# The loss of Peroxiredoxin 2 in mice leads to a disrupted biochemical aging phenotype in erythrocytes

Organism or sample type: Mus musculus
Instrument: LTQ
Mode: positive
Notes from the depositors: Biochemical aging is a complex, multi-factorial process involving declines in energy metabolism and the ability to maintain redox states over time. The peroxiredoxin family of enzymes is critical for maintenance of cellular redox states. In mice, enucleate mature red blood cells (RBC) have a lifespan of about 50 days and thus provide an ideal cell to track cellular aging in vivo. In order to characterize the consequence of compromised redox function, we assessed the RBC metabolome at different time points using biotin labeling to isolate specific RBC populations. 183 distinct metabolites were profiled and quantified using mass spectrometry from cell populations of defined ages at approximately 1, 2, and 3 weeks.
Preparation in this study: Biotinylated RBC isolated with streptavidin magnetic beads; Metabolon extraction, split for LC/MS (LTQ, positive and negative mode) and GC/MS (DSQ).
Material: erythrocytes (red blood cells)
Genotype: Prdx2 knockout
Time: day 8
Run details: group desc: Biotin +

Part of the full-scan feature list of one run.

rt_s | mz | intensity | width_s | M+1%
10 | 394.4 | 2.7e4 | 5 | -
23 | 394.4 | 2.2e4 | 10 | -
30 | 394.4 | 1.8e4 | 6 | -
30 | 329.8 | 1.1e4 | 18 | -
32 | 250.1 | 7.3e3 | 2 | -
32 | 137.0 | 5.8e4 | 4 | -
32 | 152.1 | 3.9e4 | 5 | -
32 | 234.1 | 3.8e4 | 4 | 26
32 | 139.0 | 3.3e4 | 4 | -
32 | 124.0 | 3.2e4 | 4 | -
32 | 164.1 | 2.2e4 | 4 | -
32 | 138.1 | 1.8e4 | 4 | -
32 | 179.0 | 1.5e4 | 9 | -
33 | 164.9 | 4.4e4 | 4 | -
33 | 149.0 | 2.7e4 | 5 | -
33 | 194.1 | 8.0e3 | 10 | -
33 | 150.3 | 3.9e4 | 4 | -
33 | 136.3 | 2.6e4 | 9 | -
34 | 133.0 | 5.8e4 | 4 | 17
35 | 155.1 | 2.2e4 | 7 | -
35 | 221.1 | 1.3e4 | 4 | -
35 | 273.1 | 9.4e3 | 3 | -
35 | 372.9 | 8.4e3 | 2 | -
35 | 304.9 | 8.3e3 | 2 | -
35 | 340.9 | 8.0e3 | 2 | -
35 | 560.7 | 7.2e3 | 4 | -
35 | 173.1 | 3.3e4 | 12 | -
35 | 289.0 | 1.1e4 | 2 | -
35 | 154.0 | 9.4e3 | 8 | -
35 | 440.7 | 9.4e3 | 2 | -
35 | 492.7 | 9.1e3 | 2 | -
35 | 508.7 | 8.8e3 | 2 | -
35 | 424.8 | 7.5e3 | 2 | -
36 | 157.2 | 2.5e4 | 9 | -
36 | 356.9 | 1.3e4 | 3 | -
36 | 301.2 | 1.1e4 | 5 | -
36 | 576.7 | 6.9e3 | 3 | -
36 | 298.2 | 4.5e4 | 6 | 24
36 | 362.8 | 3.8e4 | 5 | 12
36 | 430.8 | 3.3e4 | 5 | 20
36 | 718.6 | 2.5e4 | 4 | -
36 | 736.6 | 1.2e4 | 4 | -
36 | 702.6 | 1.2e4 | 4 | -
36 | 346.7 | 9.2e3 | 5 | -
36 | 244.0 | 1.5e4 | 4 | -
36 | 229.2 | 1.4e4 | 4 | -
36 | 237.2 | 9.8e3 | 7 | -
36 | 160.1 | 9.6e3 | 4 | -
36 | 515.7 | 8.8e3 | 3 | -
36 | 528.9 | 8.0e3 | 2 | -
37 | 417.3 | 4.4e4 | 5 | -
37 | 802.5 | 3.1e4 | 4 | -
37 | 203.1 | 2.9e4 | 9 | -
37 | 498.7 | 2.8e4 | 4 | -
37 | 206.3 | 2.1e4 | 2 | -
37 | 442.7 | 1.8e4 | 4 | -
37 | 599.6 | 1.8e4 | 3 | -
37 | 141.2 | 1.7e4 | 6 | -
37 | 668.6 | 1.6e4 | 4 | -
37 | 448.8 | 1.5e4 | 4 | -
37 | 411.8 | 1.3e4 | 6 | -
37 | 776.4 | 7.3e3 | 3 | -
37 | 818.4 | 6.0e4 | 4 | 22
37 | 684.5 | 3.5e4 | 4 | -
37 | 752.5 | 2.4e4 | 4 | 12
37 | 226.3 | 2.1e4 | 3 | -
37 | 566.7 | 2.0e4 | 4 | 18
37 | 433.2 | 1.6e4 | 4 | 35
37 | 953.6 | 1.3e4 | 2 | -
37 | 261.9 | 7.9e3 | 2 | -
37 | 938.3 | 6.9e3 | 2 | -
38 | 734.5 | 5.4e4 | 4 | -
38 | 918.4 | 3.6e4 | 2 | -
38 | 902.4 | 3.5e4 | 3 | -
38 | 665.8 | 2.5e4 | 3 | -
38 | 428.7 | 2.4e4 | 3 | -
38 | 512.6 | 1.8e4 | 3 | -
38 | 824.7 | 1.4e4 | 3 | -
38 | 920.3 | 1.2e4 | 3 | -
38 | 854.5 | 1.2e4 | 3 | -
38 | 222.1 | 9.8e3 | 5 | -
38 | 640.6 | 7.9e3 | 2 | -
38 | 988.3 | 7.4e3 | 2 | -
38 | 850.4 | 6.6e4 | 2 | 22
38 | 582.7 | 5.6e4 | 4 | 21
38 | 648.5 | 3.7e4 | 3 | 30
38 | 866.4 | 3.5e4 | 2 | 28
38 | 784.4 | 3.4e4 | 3 | -
38 | 886.5 | 3.2e4 | 3 | -
38 | 662.4 | 3.0e4 | 3 | 36
38 | 732.4 | 2.6e4 | 3 | -
38 | 868.4 | 2.5e4 | 2 | -
38 | 127.1 | 2.1e4 | 6 | -
38 | 239.1 | 1.7e4 | 6 | -
38 | 904.4 | 1.6e4 | 3 | -
38 | 748.6 | 1.6e4 | 3 | -
38 | 970.4 | 1.4e4 | 3 | -
38 | 885.4 | 1.4e4 | 2 | -
38 | 792.6 | 1.1e4 | 3 | -
38 | 746.4 | 1.1e4 | 3 | -
38 | 657.7 | 1.1e4 | 3 | -
38 | 638.6 | 1.0e4 | 3 | -
38 | 656.2 | 9.7e3 | 3 | -
38 | 607.0 | 9.3e3 | 2 | -
38 | 708.5 | 9.1e3 | 2 | -
38 | 950.4 | 9.0e3 | 2 | -
38 | 961.5 | 6.8e3 | 2 | -
38 | 782.5 | 6.9e4 | 3 | 28
38 | 548.7 | 5.8e4 | 3 | -
38 | 834.4 | 5.4e4 | 4 | 46
38 | 168.3 | 5.3e4 | 4 | -
38 | 564.6 | 5.2e4 | 2 | 20
38 | 578.5 | 5.1e4 | 3 | 21
38 | 412.7 | 4.8e4 | 3 | -
38 | 290.8 | 4.8e4 | 3 | -
38 | 632.6 | 4.6e4 | 3 | -
38 | 510.6 | 4.5e4 | 3 | 11
38 | 496.7 | 4.0e4 | 3 | -
38 | 768.5 | 3.8e4 | 3 | 15
38 | 716.5 | 3.7e4 | 3 | -
38 | 700.6 | 3.5e4 | 3 | 34
38 | 798.4 | 3.4e4 | 3 | -
38 | 580.5 | 3.3e4 | 2 | 52
38 | 870.5 | 3.3e4 | 3 | 31
38 | 245.0 | 2.9e4 | 5 | -
38 | 664.4 | 2.9e4 | 2 | -
38 | 800.5 | 2.7e4 | 3 | 68
38 | 673.5 | 2.2e4 | 2 | 30
38 | 360.7 | 2.1e4 | 3 | -
38 | 691.7 | 2.1e4 | 2 | 39
38 | 740.5 | 2.0e4 | 2 | 38
38 | 362.2 | 2.0e4 | 2 | -
38 | 596.6 | 1.9e4 | 2 | -
38 | 600.7 | 1.8e4 | 4 | -
38 | 786.6 | 1.7e4 | 5 | 78
38 | 986.4 | 1.7e4 | 2 | -
38 | 690.5 | 1.7e4 | 2 | -
38 | 842.5 | 1.6e4 | 2 | -
38 | 594.5 | 1.6e4 | 4 | -
38 | 667.6 | 1.6e4 | 4 | -
38 | 656.7 | 1.4e4 | 2 | -
38 | 820.5 | 1.4e4 | 4 | -
38 | 380.8 | 1.3e4 | 4 | -
38 | 872.4 | 1.3e4 | 2 | -
38 | 618.5 | 1.3e4 | 2 | -
38 | 910.5 | 1.3e4 | 2 | -
38 | 860.5 | 1.3e4 | 2 | -
38 | 759.7 | 1.1e4 | 3 | -
38 | 944.6 | 1.1e4 | 2 | -
38 | 482.6 | 1.0e4 | 3 | -
38 | 814.4 | 9.0e3 | 3 | -
38 | 858.6 | 8.4e3 | 3 | -
38 | 876.6 | 8.2e3 | 2 | -
38 | 719.1 | 7.2e3 | 2 | -
38 | 624.5 | 6.9e3 | 3 | -
38 | 556.7 | 6.9e3 | 2 | -
38 | 572.6 | 6.9e3 | 2 | -
39 | 236.1 | 5.2e4 | 2 | -
39 | 213.1 | 3.2e4 | 2 | -
39 | 484.7 | 2.8e4 | 2 | -
39 | 220.1 | 2.8e4 | 2 | -
39 | 652.7 | 2.5e4 | 2 | 18
39 | 552.6 | 2.5e4 | 2 | -
39 | 620.2 | 2.4e4 | 1 | -
39 | 468.6 | 2.3e4 | 2 | -
39 | 432.9 | 2.0e4 | 1 | -
39 | 882.5 | 2.0e4 | 2 | -
39 | 721.7 | 1.8e4 | 2 | -
39 | 598.0 | 1.8e4 | 3 | -
39 | 672.4 | 1.8e4 | 2 | -
39 | 622.4 | 1.8e4 | 2 | 40
39 | 418.4 | 1.7e4 | 5 | -
39 | 526.7 | 1.6e4 | 3 | -
39 | 516.8 | 1.5e4 | 2 | -
39 | 554.7 | 1.5e4 | 3 | -
39 | 588.6 | 1.5e4 | 2 | 37
39 | 724.5 | 1.5e4 | 2 | -
39 | 256.4 | 1.4e4 | 4 | -
39 | 573.5 | 1.4e4 | 2 | -
39 | 520.6 | 1.4e4 | 2 | -
39 | 514.0 | 1.3e4 | 2 | -
39 | 538.7 | 1.3e4 | 2 | -
39 | 651.7 | 1.3e4 | 2 | -
39 | 758.6 | 1.2e4 | 2 | -
39 | 658.8 | 1.2e4 | 3 | -
39 | 804.5 | 1.1e4 | 4 | -
39 | 720.6 | 1.1e4 | 4 | -
39 | 633.2 | 1.0e4 | 2 | -
39 | 610.5 | 1.0e4 | 2 | -
39 | 680.4 | 1.0e4 | 2 | -
39 | 686.6 | 1.0e4 | 2 | -
39 | 447.9 | 1.0e4 | 4 | -
39 | 761.7 | 9.9e3 | 2 | -
39 | 540.4 | 8.9e3 | 2 | -
39 | 757.6 | 8.9e3 | 3 | -
39 | 780.3 | 8.7e3 | 2 | -
39 | 694.2 | 7.8e3 | 2 | -
39 | 528.5 | 7.5e3 | 5 | -
39 | 695.6 | 7.0e3 | 3 | -
39 | 611.6 | 6.9e3 | 3 | -
